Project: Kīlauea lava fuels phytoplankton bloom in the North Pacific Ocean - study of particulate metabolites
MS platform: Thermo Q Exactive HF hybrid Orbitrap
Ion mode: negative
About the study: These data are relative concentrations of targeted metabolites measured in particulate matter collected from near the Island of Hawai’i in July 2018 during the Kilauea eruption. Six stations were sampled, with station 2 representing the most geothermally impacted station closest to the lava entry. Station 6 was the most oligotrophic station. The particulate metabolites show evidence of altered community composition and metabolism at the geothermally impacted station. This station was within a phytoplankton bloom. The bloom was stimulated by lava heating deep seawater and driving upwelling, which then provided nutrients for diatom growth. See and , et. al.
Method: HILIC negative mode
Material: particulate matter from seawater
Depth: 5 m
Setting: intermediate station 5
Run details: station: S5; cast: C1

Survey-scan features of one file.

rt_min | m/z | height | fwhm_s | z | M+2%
15.80 | 129.091 | 1.0e5 | 45 | - | -
15.80 | 199.170 | 6.1e4 | 6 | - | -
15.81 | 61.115 | 3.6e5 | 3 | - | -
15.81 | 162.893 | 1.4e5 | 23 | - | -
15.81 | 228.070 | 1.1e5 | 26 | - | -
15.81 | 130.983 | 9.9e4 | 27 | - | -
15.81 | 258.874 | 4.4e4 | 10 | - | -
15.83 | 60.967 | 1.6e5 | 23 | - | -
15.83 | 222.925 | 8.3e4 | 13 | - | -
15.83 | 162.976 | 6.1e4 | 9 | - | -
15.84 | 91.029 | 1.0e5 | 18 | - | -
15.86 | 242.873 | 2.2e5 | 25 | - | -
15.86 | 236.870 | 1.7e5 | 29 | - | -
15.86 | 158.892 | 1.1e5 | 7 | - | -
15.86 | 276.866 | 8.6e4 | 7 | - | -
15.86 | 85.028 | 5.9e4 | 8 | - | -
15.87 | 108.936 | 1.4e5 | 41 | - | -
15.87 | 160.892 | 1.3e5 | 21 | - | -
15.87 | 171.138 | 9.4e4 | 13 | - | -
15.87 | 196.885 | 8.6e4 | 19 | - | -
15.87 | 161.893 | 7.4e4 | 9 | - | -
15.87 | 87.008 | 7.4e4 | 16 | - | -
15.89 | 234.872 | 3.1e5 | 20 | - | -
15.89 | 159.893 | 1.1e5 | 17 | - | -
15.89 | 164.895 | 7.0e4 | 8 | - | -
15.90 | 135.982 | 1.0e5 | 31 | - | -
15.92 | 136.891 | 1.8e5 | 59 | - | -
15.92 | 94.963 | 9.1e4 | 45 | - | -
15.92 | 161.979 | 5.1e4 | 15 | - | -
15.94 | 61.002 | 2.8e5 | 8 | - | -
15.94 | 61.036 | 1.7e5 | 17 | - | -
15.94 | 150.950 | 1.5e5 | 44 | - | -
15.94 | 156.894 | 1.0e5 | 18 | - | -
15.94 | 254.919 | 9.7e4 | 49 | - | -
15.94 | 165.019 | 6.9e4 | 15 | - | -
15.94 | 287.850 | 6.5e4 | 6 | - | -
15.95 | 76.997 | 7.7e4 | 17 | - | -
15.97 | 227.748 | 1.2e5 | 20 | - | -
15.98 | 212.834 | 7.3e4 | 36 | - | -
16.00 | 268.899 | 1.3e5 | 45 | - | -
16.00 | 256.236 | 6.8e4 | 32 | - | -
16.01 | 270.066 | 8.2e4 | 62 | - | -
16.03 | 60.957 | 1.9e5 | 22 | - | -
16.04 | 61.027 | 1.5e5 | 7 | - | -
16.09 | 171.138 | 7.8e4 | 15 | - | -
16.10 | 214.081 | 2.2e5 | 16 | - | -
16.10 | 140.982 | 1.7e5 | 8 | - | -
16.10 | 386.034 | 8.1e4 | 6 | - | -
16.10 | 164.938 | 5.7e4 | 11 | - | -
16.14 | 129.055 | 7.2e4 | 8 | - | -
16.14 | 211.282 | 5.6e4 | 8 | - | -
16.15 | 253.922 | 1.1e5 | 49 | - | -
16.15 | 60.974 | 7.7e4 | 15 | - | -
16.18 | 145.051 | 2.0e5 | 8 | - | -
16.18 | 120.056 | 1.2e5 | 6 | - | -
16.18 | 118.040 | 1.2e5 | 6 | - | -
16.18 | 103.039 | 8.1e4 | 13 | - | -
16.18 | 136.979 | 5.7e4 | 7 | - | -
16.20 | 60.869 | 3.5e5 | 8 | - | -
16.23 | 91.029 | 1.6e5 | 8 | - | -
16.23 | 156.996 | 5.8e4 | 7 | - | -
16.24 | 227.744 | 1.3e5 | 24 | - | -
16.24 | 93.960 | 8.9e4 | 13 | - | -
16.24 | 97.963 | 6.5e4 | 6 | - | -
16.26 | 109.040 | 2.2e5 | 12 | - | -
16.26 | 61.027 | 1.9e5 | 28 | - | -
16.26 | 92.024 | 1.1e5 | 8 | - | -
16.26 | 138.019 | 1.0e5 | 66 | - | -
16.26 | 135.894 | 7.6e4 | 31 | - | -
16.27 | 101.023 | 1.0e5 | 21 | - | -
16.27 | 61.017 | 9.8e4 | 19 | - | -
16.27 | 162.976 | 7.9e4 | 24 | - | -
16.27 | 85.028 | 5.4e4 | 8 | - | -
16.29 | 283.630 | 7.2e4 | 84 | - | -
16.31 | 60.957 | 1.3e5 | 6 | - | -
16.31 | 129.055 | 7.1e4 | 7 | - | -
16.31 | 218.970 | 5.4e4 | 7 | - | -
16.34 | 61.114 | 3.1e5 | 7 | - | -
16.34 | 60.979 | 8.2e4 | 20 | - | -
16.35 | 132.056 | 1.1e5 | 13 | - | -
16.35 | 145.051 | 8.9e4 | 6 | - | -
16.37 | 114.933 | 2.2e5 | 58 | - | -
16.37 | 61.037 | 7.4e4 | 19 | - | -
16.38 | 61.009 | 1.2e5 | 17 | - | -
16.38 | 60.974 | 1.1e5 | 31 | - | -
16.38 | 120.056 | 1.0e5 | 13 | - | -
16.40 | 208.950 | 8.0e4 | 15 | - | -
16.41 | 60.975 | 9.9e4 | 22 | - | -
16.41 | 207.953 | 6.0e4 | 13 | - | -
16.43 | 252.921 | 2.0e5 | 95 | - | -
16.44 | 214.081 | 2.1e5 | 7 | - | -
16.46 | 136.979 | 5.3e4 | 9 | - | -
16.48 | 60.957 | 1.8e5 | 14 | - | -
16.48 | 100.925 | 5.5e4 | 4 | - | -
16.48 | 284.268 | 5.3e4 | 8 | - | -
16.51 | 310.913 | 6.4e4 | 14 | - | -
16.54 | 61.027 | 1.7e5 | 23 | - | -
16.54 | 60.967 | 1.3e5 | 8 | - | -
16.56 | 143.915 | 1.4e5 | 64 | - | -
16.56 | 171.138 | 7.5e4 | 33 | - | -
